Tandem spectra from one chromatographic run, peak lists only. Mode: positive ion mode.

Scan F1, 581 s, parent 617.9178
+++ (>30%):
540.014,617.919
++ (10-30%):
157.124,477.996,558.021
+ (<10%):
415.976,455.993,594.416,594.920,615.592

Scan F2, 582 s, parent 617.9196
+++ (>30%):
540.015,617.917
++ (10-30%):
157.124,477.997,558.019,594.410,594.924
+ (<10%):
455.994,476.002,615.596

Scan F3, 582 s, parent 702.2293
+++ (>30%):
223.066,299.067,355.076,359.035,698.963,699.467
++ (10-30%):
184.076,356.073,371.106,698.467

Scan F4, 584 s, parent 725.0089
+++ (>30%):
87.046,203.131
++ (10-30%):
117.092,145.091,175.137,200.125,261.165,417.264,475.297,533.338

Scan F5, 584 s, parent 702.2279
+++ (>30%):
184.077,355.074,698.465,698.967,699.466,699.971
++ (10-30%):
226.954,299.069,356.074,359.036

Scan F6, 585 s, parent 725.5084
+++ (>30%):
87.046,203.130
++ (10-30%):
117.093,200.127,261.179,417.249,704.485,704.986,725.498
+ (<10%):
226.953

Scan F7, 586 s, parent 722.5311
+++ (>30%):
87.045
++ (10-30%):
117.094,145.090,203.133,261.174
+ (<10%):
99.082,200.128,233.181,341.197,417.256

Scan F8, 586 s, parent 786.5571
+++ (>30%):
786.553
++ (10-30%):
117.093,175.136
+ (<10%):
87.045,157.123,186.127,203.133,233.177,447.301,563.379

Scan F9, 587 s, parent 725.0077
+++ (>30%):
87.046
++ (10-30%):
117.092,200.125,203.131
+ (<10%):
145.088,175.137,261.174,341.201,417.257,704.982

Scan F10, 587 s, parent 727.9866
+++ (>30%):
727.988
++ (10-30%):
87.045
+ (<10%):
145.089,200.126,203.131,704.487,724.826,725.158,725.500,725.836

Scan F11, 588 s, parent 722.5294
+++ (>30%):
87.046,203.131
++ (10-30%):
117.093,145.089,200.124,261.173
+ (<10%):
175.135,233.176,319.215,341.197

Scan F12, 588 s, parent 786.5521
+++ (>30%):
786.555
++ (10-30%):
175.137
+ (<10%):
87.044,117.094,186.129,389.256,563.388,621.422,737.525,783.209

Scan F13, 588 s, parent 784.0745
+++ (>30%):
117.093,175.137,186.130,226.955,233.179,389.262,447.286,621.432,679.470
++ (10-30%):
90.979

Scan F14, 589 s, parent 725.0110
+++ (>30%):
87.046
++ (10-30%):
117.092,203.133
+ (<10%):
145.090,175.138,200.126,233.180,261.177,475.296,704.486

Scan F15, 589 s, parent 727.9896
+++ (>30%):
727.991
++ (10-30%):
87.046
+ (<10%):
203.133,417.254,704.486,704.991,724.834,725.163,725.503,725.840

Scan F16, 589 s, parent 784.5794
+++ (>30%):
87.047,115.079,117.093,175.137,186.129,226.959,233.181,389.257,505.341,563.385

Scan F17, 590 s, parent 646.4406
+++ (>30%):
646.442
+ (<10%):
99.083,115.078,157.125,158.966,177.124,215.170,371.245,623.441,643.443

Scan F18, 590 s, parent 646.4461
+++ (>30%):
646.445
+ (<10%):
81.034,99.083,157.126,158.970,215.170,216.929,623.441,623.951,624.446

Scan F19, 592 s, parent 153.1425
+++ (>30%):
153.143
++ (10-30%):
96.084
+ (<10%):
111.095,125.109

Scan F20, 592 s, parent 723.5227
+++ (>30%):
87.047,117.093
++ (10-30%):
145.087,175.140,203.132,226.958,233.180,261.176,417.253,475.297

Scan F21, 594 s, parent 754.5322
+++ (>30%):
87.046
++ (10-30%):
117.093,145.090,175.135,203.132,752.183
+ (<10%):
158.970,200.128,226.956,734.007

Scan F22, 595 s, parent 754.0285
+++ (>30%):
87.045
++ (10-30%):
117.092,200.125,203.132
+ (<10%):
145.089,233.180,261.174,475.299,733.508,734.001

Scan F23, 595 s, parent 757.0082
+++ (>30%):
757.009
++ (10-30%):
87.046
+ (<10%):
200.125,203.130,261.174,319.214,341.197,417.251,733.507,734.010

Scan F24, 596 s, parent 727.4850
+++ (>30%):
724.823,725.159,725.500,725.841,727.487
++ (10-30%):
87.045
+ (<10%):
117.094,203.133,216.929,226.955

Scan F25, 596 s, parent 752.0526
+++ (>30%):
87.046
++ (10-30%):
145.086,200.125,203.131
+ (<10%):
117.094,175.135,233.177,261.175,319.217,341.200

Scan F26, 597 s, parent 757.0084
+++ (>30%):
757.008
++ (10-30%):
87.046
+ (<10%):
145.088,200.126,203.132,229.147,261.173,417.253,733.503,734.009

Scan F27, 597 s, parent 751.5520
+++ (>30%):
87.045,203.131
++ (10-30%):
117.093,200.125,261.171,417.251
+ (<10%):
145.088,175.135,233.181,319.215

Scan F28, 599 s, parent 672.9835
+++ (>30%):
157.125,669.438,669.941,670.469
++ (10-30%):
87.045,99.082,646.447,670.952

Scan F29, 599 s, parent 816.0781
+++ (>30%):
816.078
++ (10-30%):
814.559
+ (<10%):
115.076,117.092,157.105,175.136,186.130,233.177,447.297,679.473

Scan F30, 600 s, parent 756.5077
+++ (>30%):
756.506
++ (10-30%):
87.046
+ (<10%):
200.125,203.133,226.954,261.175,475.291,649.425,734.000,754.536

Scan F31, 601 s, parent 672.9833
+++ (>30%):
87.045,99.086,157.125,669.442,669.948,670.449
++ (10-30%):
117.093,652.458,652.967,670.947

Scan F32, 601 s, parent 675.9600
+++ (>30%):
675.961
++ (10-30%):
157.125
+ (<10%):
99.082,115.076,200.957,215.168,226.955,353.236,652.461,652.962

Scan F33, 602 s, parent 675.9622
+++ (>30%):
675.962
++ (10-30%):
157.125
+ (<10%):
87.046,99.082,177.121,184.890,215.168,284.819,631.415,652.450

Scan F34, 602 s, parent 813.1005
+++ (>30%):
117.093,157.126,175.139,186.128,389.257,447.301,505.344,563.392,621.427,737.518

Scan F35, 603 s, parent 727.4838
+++ (>30%):
724.827,725.162,725.502,725.841,727.484
++ (10-30%):
87.046
+ (<10%):
117.091,158.965,467.819,554.382

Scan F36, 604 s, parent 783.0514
+++ (>30%):
87.045,203.133
++ (10-30%):
117.093,145.088,175.134,200.123,261.176,779.528
+ (<10%):
417.247,783.049

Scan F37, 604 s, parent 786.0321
+++ (>30%):
786.030
++ (10-30%):
87.046
+ (<10%):
145.089,200.125,203.132,204.134,226.957,229.143,261.169,783.558

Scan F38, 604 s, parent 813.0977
+++ (>30%):
87.046,115.076,117.093,175.137,215.149,233.178,389.259,447.298,563.387,621.428

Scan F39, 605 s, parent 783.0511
+++ (>30%):
87.045,203.130
++ (10-30%):
117.092,175.137,200.126,261.174
+ (<10%):
145.089,229.147,233.178,762.533

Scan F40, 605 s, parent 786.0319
+++ (>30%):
786.031
++ (10-30%):
87.046
+ (<10%):
145.088,200.123,203.130,229.148,261.174,417.253,762.525,783.048

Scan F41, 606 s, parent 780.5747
+++ (>30%):
87.046,203.131
++ (10-30%):
117.094,145.089,200.125,229.147,261.174
+ (<10%):
175.135,204.135,533.341

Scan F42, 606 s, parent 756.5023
+++ (>30%):
756.506
++ (10-30%):
87.045,203.128
+ (<10%):
226.956,341.200,475.291,690.609,691.618,733.503,733.998

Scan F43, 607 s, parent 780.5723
+++ (>30%):
87.046
++ (10-30%):
203.132
+ (<10%):
88.048,117.094,145.088,200.126,261.175,341.200,417.251,765.506

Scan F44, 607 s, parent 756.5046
+++ (>30%):
756.505
++ (10-30%):
87.047
+ (<10%):
184.888,203.130,216.928,226.949,261.171,690.610,733.510,734.000

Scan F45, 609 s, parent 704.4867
+++ (>30%):
704.482
++ (10-30%):
157.126
+ (<10%):
81.035,87.046,99.081,115.077,184.072,226.956,371.250,681.979

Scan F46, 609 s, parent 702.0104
+++ (>30%):
157.125,226.954,698.464,698.964,699.468
++ (10-30%):
184.078,215.167,681.467,699.974,700.461

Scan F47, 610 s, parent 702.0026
+++ (>30%):
99.080,157.124,226.954,698.463,698.961,699.467
++ (10-30%):
158.967,215.168,429.280,699.965

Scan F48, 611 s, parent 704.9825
+++ (>30%):
704.983
++ (10-30%):
157.125
+ (<10%):
87.046,99.083,215.168,216.924,226.954,429.291,681.479,681.979

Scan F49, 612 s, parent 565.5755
+++ (>30%):
282.284,310.315
++ (10-30%):
226.954,281.299,283.286,299.311,309.332,311.320,327.343,565.574

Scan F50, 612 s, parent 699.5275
+++ (>30%):
157.126
++ (10-30%):
87.046,99.082,115.078,117.093,215.167,226.955,487.325,675.973,681.482

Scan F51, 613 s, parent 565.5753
+++ (>30%):
282.284,310.316,327.343
++ (10-30%):
90.978,281.300,283.288,299.312,309.331,311.318,565.573

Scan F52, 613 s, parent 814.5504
+++ (>30%):
814.550
++ (10-30%):
87.046,203.132
+ (<10%):
145.088,200.125,229.144,258.168,261.177,475.298,812.065

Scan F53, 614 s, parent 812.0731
+++ (>30%):
87.046,203.129,261.173
++ (10-30%):
117.093,145.089,175.134,200.125,341.200,399.240,812.076

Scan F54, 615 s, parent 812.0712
+++ (>30%):
87.046,203.132
++ (10-30%):
117.093,145.088,175.133,200.125,233.180,261.175,319.216,812.072

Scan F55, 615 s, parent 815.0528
+++ (>30%):
815.051
++ (10-30%):
87.046
+ (<10%):
145.089,200.126,203.131,229.148,261.175,417.256,791.552,812.576

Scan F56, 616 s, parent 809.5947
+++ (>30%):
87.046,203.130
++ (10-30%):
117.093,200.125,229.146,261.174
+ (<10%):
145.088,157.126,233.177,417.253

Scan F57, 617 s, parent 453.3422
+++ (>30%):
187.040
++ (10-30%):
188.042,453.344
+ (<10%):
80.949,90.979,158.968,184.893,205.050,216.928

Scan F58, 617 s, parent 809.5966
+++ (>30%):
87.046
++ (10-30%):
117.092,145.089,200.124,203.131,261.174,475.299
+ (<10%):
81.032,204.135,417.257

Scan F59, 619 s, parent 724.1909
+++ (>30%):
87.046,99.082,117.092,203.129,226.957,447.304
++ (10-30%):
216.924,389.260,438.294,496.343

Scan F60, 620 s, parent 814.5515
+++ (>30%):
814.548
++ (10-30%):
87.045
+ (<10%):
81.034,115.077,145.089,203.130,261.173,733.494,791.549,812.076

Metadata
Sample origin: Mus musculus
Acquired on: maXis
Preparation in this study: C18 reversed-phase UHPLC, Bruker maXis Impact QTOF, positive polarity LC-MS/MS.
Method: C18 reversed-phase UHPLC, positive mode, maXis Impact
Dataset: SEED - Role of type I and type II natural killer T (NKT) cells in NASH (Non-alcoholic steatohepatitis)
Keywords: metabolomics, Non-alcoholic steatohepatitis
